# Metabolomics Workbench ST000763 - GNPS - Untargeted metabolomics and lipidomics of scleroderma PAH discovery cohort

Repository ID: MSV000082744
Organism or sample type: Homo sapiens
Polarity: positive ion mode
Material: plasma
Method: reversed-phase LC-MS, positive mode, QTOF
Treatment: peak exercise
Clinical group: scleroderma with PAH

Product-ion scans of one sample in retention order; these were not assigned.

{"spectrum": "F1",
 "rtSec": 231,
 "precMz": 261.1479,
 "mz_values": [98.977,99.979,140.004,141.010,141.040,159.001,159.034,160.000,160.038,177.073,201.006,201.021,201.060,261.150],
 "intensity_values": [999,280,257,336,218,370,159,138,419,145,93,123,93,105]}

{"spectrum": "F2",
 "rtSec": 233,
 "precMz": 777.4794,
 "mz_values": [179.106,217.157,219.174,468.213,524.278,564.333,592.277,630.316,648.333,686.399,704.385,717.302,742.431,777.481],
 "intensity_values": [101,47,503,112,261,42,71,134,466,55,184,52,90,999]}

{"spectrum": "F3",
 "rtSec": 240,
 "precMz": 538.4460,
 "mz_values": [88.114,100.113,223.058,281.050,385.306,386.298,403.304,404.303,413.276,439.292,503.444,520.362,521.441,538.443],
 "intensity_values": [39,314,27,34,30,157,49,155,71,52,35,48,42,999]}

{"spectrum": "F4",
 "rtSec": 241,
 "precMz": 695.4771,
 "mz_values": [59.063,219.174,242.115,305.103,404.233,460.275,579.535,580.539,635.337,678.441,695.477],
 "intensity_values": [23,426,46,35,29,34,33,999,40,253,443]}

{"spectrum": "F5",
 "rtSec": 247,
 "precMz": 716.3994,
 "mz_values": [119.086,285.169,411.200,413.218,417.229,431.227,451.163,497.206,507.230,563.288,565.303,617.340,699.378,716.403],
 "intensity_values": [130,66,37,45,36,146,155,49,75,123,331,157,726,999]}

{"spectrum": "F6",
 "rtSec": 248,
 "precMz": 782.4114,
 "mz_values": [100.114,184.074,185.070,357.268,393.297,720.424,722.292,722.383,764.524,780.062,782.414],
 "intensity_values": [7,109,6,11,5,10,8,17,7,25,999]}

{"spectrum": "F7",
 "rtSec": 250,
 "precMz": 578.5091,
 "mz_values": [307.261,321.285,348.186,391.360,404.238,405.378,449.365,460.305,479.370,507.460,525.469,543.472,561.489,578.511],
 "intensity_values": [58,44,58,52,75,40,88,76,121,40,113,329,999,545]}

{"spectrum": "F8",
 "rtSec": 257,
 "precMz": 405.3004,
 "mz_values": [57.073,71.087,85.100,113.130,127.149,149.022,241.022,261.150,275.163,293.177,322.187,322.196,322.215,405.298],
 "intensity_values": [45,100,34,31,46,375,45,71,120,79,37,45,38,999]}

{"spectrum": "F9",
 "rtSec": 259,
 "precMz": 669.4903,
 "mz_values": [59.063,146.981,279.092,413.268,419.241,446.430,464.441,486.425,587.389,609.426,610.420,634.423,667.324,669.491],
 "intensity_values": [12,8,14,11,13,8,11,116,9,11,195,24,6,999]}

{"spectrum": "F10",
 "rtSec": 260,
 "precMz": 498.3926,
 "mz_values": [83.087,88.115,100.113,199.075,299.163,372.971,378.275,399.251,413.275,445.401,463.101,463.420,481.373,481.418],
 "intensity_values": [43,55,375,107,182,249,65,999,66,54,43,85,64,75]}

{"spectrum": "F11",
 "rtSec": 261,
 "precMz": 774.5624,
 "mz_values": [184.073,756.552,774.559],
 "intensity_values": [178,623,999]}

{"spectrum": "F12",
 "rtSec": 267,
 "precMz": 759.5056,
 "mz_values": [177.127,184.073,185.077,203.143,219.174,630.332,655.384,686.420,699.384,742.473,759.507],
 "intensity_values": [61,147,22,12,577,15,17,16,14,147,999]}

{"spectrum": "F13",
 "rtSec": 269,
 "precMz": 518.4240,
 "mz_values": [83.088,88.117,100.113,102.128,180.977,313.267,360.324,417.163,419.322,435.230,458.296,474.239,501.312,518.417],
 "intensity_values": [32,11,364,14,70,14,270,23,28,13,109,14,23,999]}

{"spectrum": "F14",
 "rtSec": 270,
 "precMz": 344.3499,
 "mz_values": [88.115,98.986,100.115,152.064,153.069,174.992,215.027,229.102,250.998,251.044,327.009,327.079,327.205,344.350],
 "intensity_values": [48,71,34,58,33,70,46,30,44,42,163,999,62,469]}

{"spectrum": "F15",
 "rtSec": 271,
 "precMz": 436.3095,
 "mz_values": [71.088,113.134,149.023,167.032,231.006,279.158,337.214,376.293,391.283,394.241,418.158,418.381,419.166,419.315],
 "intensity_values": [53,56,933,169,31,146,30,129,999,25,39,28,830,156]}

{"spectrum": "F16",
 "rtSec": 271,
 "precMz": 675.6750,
 "mz_values": [124.992,184.073,185.076,186.075,268.268,303.297,321.318,338.343,576.411,616.175,657.531,675.674],
 "intensity_values": [20,933,190,97,34,85,128,999,79,136,61,523]}

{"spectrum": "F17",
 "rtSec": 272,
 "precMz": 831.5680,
 "mz_values": [184.073,211.167,219.174,231.173,413.265,441.298,460.145,516.215,702.376,734.593,771.369,796.524,796.556,831.561],
 "intensity_values": [57,12,89,165,96,94,30,36,25,21,18,17,15,999]}

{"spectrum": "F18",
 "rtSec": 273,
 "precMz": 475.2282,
 "mz_values": [147.020,147.117,148.024,165.031,279.114,305.036,335.177,361.096,362.098,363.101,417.160,418.160,419.165,475.227],
 "intensity_values": [73,23,25,24,35,23,56,52,36,75,163,333,999,655]}

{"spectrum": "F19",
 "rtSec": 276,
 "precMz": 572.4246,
 "mz_values": [100.113,213.167,271.207,279.113,305.037,305.122,335.177,361.096,361.193,417.157,417.255,473.221,473.317,572.422],
 "intensity_values": [97,14,14,42,20,21,112,67,69,510,68,63,107,999]}

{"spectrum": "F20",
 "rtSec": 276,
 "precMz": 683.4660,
 "mz_values": [272.208,335.177,336.184,454.122,510.188,511.194,566.248,567.255,621.313,622.317,623.315,624.437,683.467],
 "intensity_values": [24,25,39,36,97,125,75,144,41,139,999,31,367]}

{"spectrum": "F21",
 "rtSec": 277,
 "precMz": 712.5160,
 "mz_values": [88.077,88.113,89.115,119.092,184.072,385.305,505.350,613.431,621.297,625.394,643.275,644.298,694.348,694.381],
 "intensity_values": [190,999,251,99,637,114,145,128,241,178,98,197,153,238]}

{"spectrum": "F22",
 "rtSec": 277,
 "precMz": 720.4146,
 "mz_values": [55.058,83.088,100.113,433.154,509.186,565.250,621.310,718.114,720.413],
 "intensity_values": [10,26,204,6,18,16,287,27,999]}

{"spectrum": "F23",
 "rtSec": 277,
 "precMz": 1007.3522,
 "mz_values": [479.081,621.299,643.292,895.232,951.293,951.329,1007.353],
 "intensity_values": [18,7,16,284,162,32,999]}

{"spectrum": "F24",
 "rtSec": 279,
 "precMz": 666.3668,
 "mz_values": [335.177,433.155,453.121,509.185,565.248,621.310,666.367],
 "intensity_values": [26,26,32,122,97,999,805]}

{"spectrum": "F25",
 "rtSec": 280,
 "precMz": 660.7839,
 "mz_values": [57.072,184.073,565.263,621.303,627.186,640.291,642.538,652.267,660.783],
 "intensity_values": [64,230,50,379,159,751,161,559,999]}

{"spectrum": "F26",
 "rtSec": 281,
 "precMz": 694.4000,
 "mz_values": [74.099,184.072,509.188,565.243,579.532,621.310,694.398],
 "intensity_values": [116,7,9,11,166,64,999]}

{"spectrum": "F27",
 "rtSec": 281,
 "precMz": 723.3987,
 "mz_values": [100.113,101.115,102.129,103.132,509.185,510.189,566.252,621.309,622.314,623.314,624.318],
 "intensity_values": [58,38,649,127,31,61,52,191,999,25,43]}

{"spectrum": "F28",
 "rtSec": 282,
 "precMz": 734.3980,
 "mz_values": [114.092,433.147,453.126,509.185,565.244,621.311,734.393],
 "intensity_values": [77,18,24,115,86,746,999]}

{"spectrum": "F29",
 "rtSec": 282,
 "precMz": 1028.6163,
 "mz_values": [509.186,565.248,621.310,638.336,1028.607],
 "intensity_values": [42,76,999,388,154]}

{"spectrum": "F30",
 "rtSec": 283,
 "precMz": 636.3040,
 "mz_values": [265.100,337.161,453.117,453.143,507.177,509.187,565.235,565.277,619.295,619.333,621.270,621.303,621.335],
 "intensity_values": [55,113,95,72,101,676,240,80,999,84,126,679,224]}

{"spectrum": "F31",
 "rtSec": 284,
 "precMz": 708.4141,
 "mz_values": [88.113,509.186,565.247,621.311,706.151,708.406],
 "intensity_values": [354,20,19,184,39,999]}

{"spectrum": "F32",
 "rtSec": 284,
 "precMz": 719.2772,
 "mz_values": [99.093,125.002,184.073,463.342,659.269,701.560,719.279],
 "intensity_values": [21,18,706,26,35,76,999]}

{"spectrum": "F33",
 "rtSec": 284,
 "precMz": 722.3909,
 "mz_values": [60.083,83.088,100.113,101.115,102.129,509.189,565.248,621.311,622.316,623.319,720.117],
 "intensity_values": [24,23,324,144,999,56,57,877,74,219,45]}

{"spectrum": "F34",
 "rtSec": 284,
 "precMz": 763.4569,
 "mz_values": [143.118,143.155,621.318,643.291,703.300,763.449],
 "intensity_values": [184,999,33,20,91,503]}

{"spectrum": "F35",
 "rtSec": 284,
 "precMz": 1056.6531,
 "mz_values": [509.186,565.248,621.310,638.336,666.370,1056.647],
 "intensity_values": [39,72,999,408,166,187]}

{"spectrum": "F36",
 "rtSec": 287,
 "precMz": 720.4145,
 "mz_values": [83.087,100.113,184.074,509.185,565.249,621.310,718.116,720.413],
 "intensity_values": [13,157,16,8,7,133,12,999]}

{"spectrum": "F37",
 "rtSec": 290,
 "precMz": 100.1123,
 "mz_values": [53.042,55.058,83.087,100.114],
 "intensity_values": [48,999,664,545]}

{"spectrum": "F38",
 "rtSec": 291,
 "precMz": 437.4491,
 "mz_values": [71.089,88.112,100.115,149.024,150.026,167.029,276.166,280.159,338.342,350.216,350.342,350.371,392.286,420.318],
 "intensity_values": [58,453,106,844,422,90,163,75,518,77,438,61,707,999]}

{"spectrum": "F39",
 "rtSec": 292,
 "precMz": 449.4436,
 "mz_values": [59.063,100.111,350.343,449.440],
 "intensity_values": [999,29,775,125]}

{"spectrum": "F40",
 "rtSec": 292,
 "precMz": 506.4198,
 "mz_values": [88.077,88.114,100.113,116.146,418.382,419.309],
 "intensity_values": [244,999,29,39,80,26]}

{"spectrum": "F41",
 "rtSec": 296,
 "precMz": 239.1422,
 "mz_values": [84.083,105.037,110.023,127.051,127.089,154.084,154.096,155.047,163.075,170.081,197.090,197.103,197.141,239.143],
 "intensity_values": [61,51,40,82,40,41,39,119,119,98,135,71,67,999]}

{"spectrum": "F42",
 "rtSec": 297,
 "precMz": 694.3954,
 "mz_values": [74.098,579.536,621.322,694.403],
 "intensity_values": [64,999,21,750]}

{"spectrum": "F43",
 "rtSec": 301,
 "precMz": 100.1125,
 "mz_values": [53.042,55.058,83.088,100.115],
 "intensity_values": [38,999,721,604]}

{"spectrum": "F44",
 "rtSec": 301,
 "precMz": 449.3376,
 "mz_values": [59.063,350.342,449.336],
 "intensity_values": [617,293,999]}

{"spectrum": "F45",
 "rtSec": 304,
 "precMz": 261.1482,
 "mz_values": [88.076,98.975,99.979,100.115,140.001,141.060,158.997,159.027,159.034,159.997,160.035,200.064,201.027,201.054],
 "intensity_values": [207,999,166,138,387,131,226,139,209,279,332,195,392,196]}

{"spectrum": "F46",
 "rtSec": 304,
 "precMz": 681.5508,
 "mz_values": [59.063,387.197,453.114,468.477,474.462,492.479,498.486,509.192,565.252,583.262,621.313,622.479,639.314,681.551],
 "intensity_values": [9,8,9,25,9,12,120,31,38,8,143,286,22,999]}

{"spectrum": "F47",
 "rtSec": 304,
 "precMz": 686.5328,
 "mz_values": [184.073,413.256,474.457,492.458,514.460,638.448,656.985,675.546,676.553,686.528],
 "intensity_values": [358,27,37,26,177,356,37,999,51,422]}

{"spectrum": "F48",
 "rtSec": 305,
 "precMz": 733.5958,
 "mz_values": [184.073,675.543,733.594],
 "intensity_values": [262,999,182]}

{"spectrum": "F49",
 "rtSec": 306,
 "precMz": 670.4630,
 "mz_values": [100.113,119.085,133.102,239.238,373.355,385.297,501.353,501.373,519.369,571.334,617.520,653.389,653.456,670.472],
 "intensity_values": [69,154,21,97,37,329,182,28,521,22,35,64,977,999]}

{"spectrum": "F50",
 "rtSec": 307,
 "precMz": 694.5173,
 "mz_values": [579.535,677.523,694.525],
 "intensity_values": [999,45,498]}

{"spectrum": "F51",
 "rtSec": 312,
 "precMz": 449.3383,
 "mz_values": [59.063,350.344,419.243,431.447,449.337],
 "intensity_values": [629,387,56,14,999]}

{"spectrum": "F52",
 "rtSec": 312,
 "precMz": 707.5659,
 "mz_values": [184.073,494.490,500.481,518.495,524.501,648.494,707.568],
 "intensity_values": [7,20,12,12,131,257,999]}

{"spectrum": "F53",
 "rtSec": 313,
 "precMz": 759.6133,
 "mz_values": [184.074,701.558,759.609],
 "intensity_values": [258,999,193]}

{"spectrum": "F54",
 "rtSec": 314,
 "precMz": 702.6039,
 "mz_values": [86.098,125.000,184.073,185.076,684.553,700.319],
 "intensity_values": [28,69,999,477,142,58]}

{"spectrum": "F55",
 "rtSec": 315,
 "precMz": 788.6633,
 "mz_values": [184.072,701.559],
 "intensity_values": [186,999]}

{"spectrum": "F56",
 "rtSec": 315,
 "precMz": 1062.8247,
 "mz_values": [184.074,540.466,540.484,664.469,701.556,702.558,723.543,724.549,847.525,1062.821],
 "intensity_values": [129,26,22,107,999,63,696,56,21,649]}

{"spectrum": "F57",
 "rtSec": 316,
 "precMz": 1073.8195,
 "mz_values": [540.474,664.468,723.539,724.544,1073.816],
 "intensity_values": [41,127,999,103,588]}

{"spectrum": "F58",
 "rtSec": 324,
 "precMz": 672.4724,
 "mz_values": [119.086,120.089,224.232,236.236,256.268,264.267,474.472,476.490,492.478,510.479,535.406,654.531,655.451,672.481],
 "intensity_values": [131,84,28,188,30,140,129,71,484,52,50,999,962,611]}

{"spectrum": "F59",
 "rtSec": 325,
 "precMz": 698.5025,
 "mz_values": [119.087,129.050,385.292,413.325,519.358,519.378,533.353,638.308,639.417,639.448,653.436,689.566,695.571,698.498],
 "intensity_values": [113,10,22,34,24,8,16,11,50,16,226,22,11,999]}

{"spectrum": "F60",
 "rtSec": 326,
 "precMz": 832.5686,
 "mz_values": [184.073,687.481,774.563],
 "intensity_values": [165,47,999]}

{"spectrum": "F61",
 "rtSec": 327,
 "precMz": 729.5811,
 "mz_values": [184.073,185.077,186.078,491.401,670.433,670.458,729.578],
 "intensity_values": [242,66,27,6,14,12,999]}

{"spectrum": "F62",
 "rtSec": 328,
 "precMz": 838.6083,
 "mz_values": [184.073,753.520,780.552,838.603],
 "intensity_values": [102,23,999,285]}

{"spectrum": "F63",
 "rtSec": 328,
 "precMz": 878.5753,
 "mz_values": [184.073,601.517,796.550,861.547,878.566],
 "intensity_values": [22,999,24,151,530]}

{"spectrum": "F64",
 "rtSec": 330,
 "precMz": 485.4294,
 "mz_values": [59.063,84.090,100.114,452.371,467.342,485.435],
 "intensity_values": [233,9,42,74,64,999]}

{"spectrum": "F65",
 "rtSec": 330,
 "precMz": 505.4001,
 "mz_values": [59.063,100.113,115.088,179.076,371.310,371.328,392.305,422.196,445.374,447.366,470.346,470.397,488.350,505.402],
 "intensity_values": [314,25,18,14,20,39,13,21,29,29,48,37,30,999]}

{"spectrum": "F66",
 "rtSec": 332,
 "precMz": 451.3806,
 "mz_values": [59.064,352.189,352.357,409.327,451.376],
 "intensity_values": [32,39,999,51,131]}

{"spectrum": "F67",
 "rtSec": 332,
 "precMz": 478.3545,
 "mz_values": [88.077,88.114],
 "intensity_values": [118,999]}

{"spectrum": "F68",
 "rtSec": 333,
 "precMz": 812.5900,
 "mz_values": [184.073,502.341,552.497,601.521,625.508,626.520,627.525,752.515,754.537,794.593,794.616,812.589],
 "intensity_values": [154,25,30,27,32,71,129,181,999,31,42,693]}

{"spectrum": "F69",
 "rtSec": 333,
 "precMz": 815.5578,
 "mz_values": [184.071,219.174,233.187,599.507,626.516,693.441,716.587,731.550,741.530,752.529,756.510,757.548,798.513,815.570],
 "intensity_values": [147,280,54,174,300,101,63,120,48,138,49,179,201,999]}

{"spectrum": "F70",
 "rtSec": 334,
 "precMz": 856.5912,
 "mz_values": [184.074,593.406,670.456,671.454,673.518,700.450,711.454,752.543,755.515,755.549,796.463,798.567,810.557,838.609],
 "intensity_values": [941,175,90,337,97,88,92,106,95,198,164,999,83,84]}

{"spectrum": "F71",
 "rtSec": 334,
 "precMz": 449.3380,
 "mz_values": [59.063,150.024,350.210,350.341,366.217,449.341],
 "intensity_values": [500,12,19,183,41,999]}

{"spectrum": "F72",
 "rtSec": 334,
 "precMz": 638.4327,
 "mz_values": [88.076,88.113,279.115,335.176,439.198,453.128,495.264,509.186,551.331,565.251,621.310,638.428],
 "intensity_values": [18,249,8,10,9,14,12,67,19,41,283,999]}

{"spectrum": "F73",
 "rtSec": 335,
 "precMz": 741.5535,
 "mz_values": [88.110,184.073,351.344,558.484,600.503,682.475,723.541,730.524,741.548],
 "intensity_values": [7,16,8,129,10,176,7,18,999]}

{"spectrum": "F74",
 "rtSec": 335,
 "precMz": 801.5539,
 "mz_values": [203.143,219.174,219.794,220.029,220.144,560.273,566.357,616.335,672.399,728.462,784.522,798.991,801.548],
 "intensity_values": [100,999,26,29,59,22,32,25,34,132,461,35,600]}

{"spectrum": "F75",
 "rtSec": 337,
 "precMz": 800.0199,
 "mz_values": [184.075,219.172,391.287,476.315,518.326,571.484,783.508,800.028],
 "intensity_values": [999,203,241,200,139,219,256,604]}

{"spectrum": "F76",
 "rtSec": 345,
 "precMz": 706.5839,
 "mz_values": [125.000,184.074,185.077,186.078,187.081,688.572,704.332,706.583],
 "intensity_values": [8,313,148,122,18,19,8,999]}

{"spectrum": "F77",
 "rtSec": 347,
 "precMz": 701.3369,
 "mz_values": [125.000,125.004,184.073,532.392,549.408,684.440,684.493],
 "intensity_values": [31,20,999,63,26,29,43]}

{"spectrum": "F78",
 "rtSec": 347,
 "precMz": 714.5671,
 "mz_values": [184.073,542.489,573.487,666.480,667.481,703.574,704.576,714.557],
 "intensity_values": [330,188,130,354,44,999,106,231]}

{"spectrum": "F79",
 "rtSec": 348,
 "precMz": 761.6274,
 "mz_values": [184.074,703.574,761.624],
 "intensity_values": [242,999,221]}

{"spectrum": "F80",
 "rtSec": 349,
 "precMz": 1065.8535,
 "mz_values": [184.074,542.490,666.482,703.573,704.576,725.556,726.554,1065.846],
 "intensity_values": [148,33,124,999,76,690,62,369]}

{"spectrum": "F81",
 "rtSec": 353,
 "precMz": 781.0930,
 "mz_values": [124.999,184.074,185.077,596.475,719.469,745.474,756.553,757.558,757.592,778.530,779.536],
 "intensity_values": [24,999,85,28,25,29,211,156,23,201,176]}

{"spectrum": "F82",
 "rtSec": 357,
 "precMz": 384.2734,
 "mz_values": [86.098,118.921,136.932,162.947,184.073,222.020,253.159,262.252,264.266,292.301,322.240,369.270,375.267,384.273],
 "intensity_values": [13,25,15,206,20,68,11,119,23,12,11,14,198,999]}

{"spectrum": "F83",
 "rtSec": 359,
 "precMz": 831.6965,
 "mz_values": [184.074,185.076,647.487,648.498,732.551,772.492,813.681,831.689],
 "intensity_values": [320,17,19,40,809,63,17,999]}

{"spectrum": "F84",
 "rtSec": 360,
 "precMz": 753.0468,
 "mz_values": [146.980,184.068,184.080,478.318,568.511,569.513,692.497,693.495,732.562],
 "intensity_values": [669,328,843,755,823,988,999,909,374]}

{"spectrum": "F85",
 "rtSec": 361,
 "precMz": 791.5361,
 "mz_values": [184.073,369.351,370.356,732.548,733.556,754.534],
 "intensity_values": [125,27,30,110,999,39]}

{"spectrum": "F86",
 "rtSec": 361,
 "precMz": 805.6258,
 "mz_values": [184.073,600.513,621.480,622.489,645.482,732.552,745.481,746.485,769.485,782.566,783.571,787.615],
 "intensity_values": [999,58,99,357,43,106,63,372,53,304,30,37]}

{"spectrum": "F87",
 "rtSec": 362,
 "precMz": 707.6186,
 "mz_values": [125.000,184.074,185.077,186.078,705.337],
 "intensity_values": [27,999,380,166,25]}

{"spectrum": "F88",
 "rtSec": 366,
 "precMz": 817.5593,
 "mz_values": [184.074,185.076,645.483,717.591,718.593,758.569,759.572,769.479,804.556,806.569,807.571,808.575,809.587],
 "intensity_values": [209,28,34,46,54,62,999,26,22,262,44,61,31]}

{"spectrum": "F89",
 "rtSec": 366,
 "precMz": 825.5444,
 "mz_values": [184.074,478.313,478.333,533.305,550.333,642.515,697.410,697.916,712.285,765.556,766.510,766.582,767.576,783.594],
 "intensity_values": [629,188,239,161,450,109,184,175,212,156,357,165,999,139]}

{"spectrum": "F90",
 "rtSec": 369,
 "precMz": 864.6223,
 "mz_values": [184.072,522.518,526.331,540.515,624.515,628.527,679.566,765.534,782.545,782.564,782.590,804.536,806.573,864.626],
 "intensity_values": [279,318,335,116,406,67,104,165,232,111,232,75,999,507]}

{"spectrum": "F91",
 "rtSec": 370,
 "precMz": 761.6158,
 "mz_values": [125.000,184.074,185.077,186.079,187.081,759.146],
 "intensity_values": [40,999,534,424,64,62]}
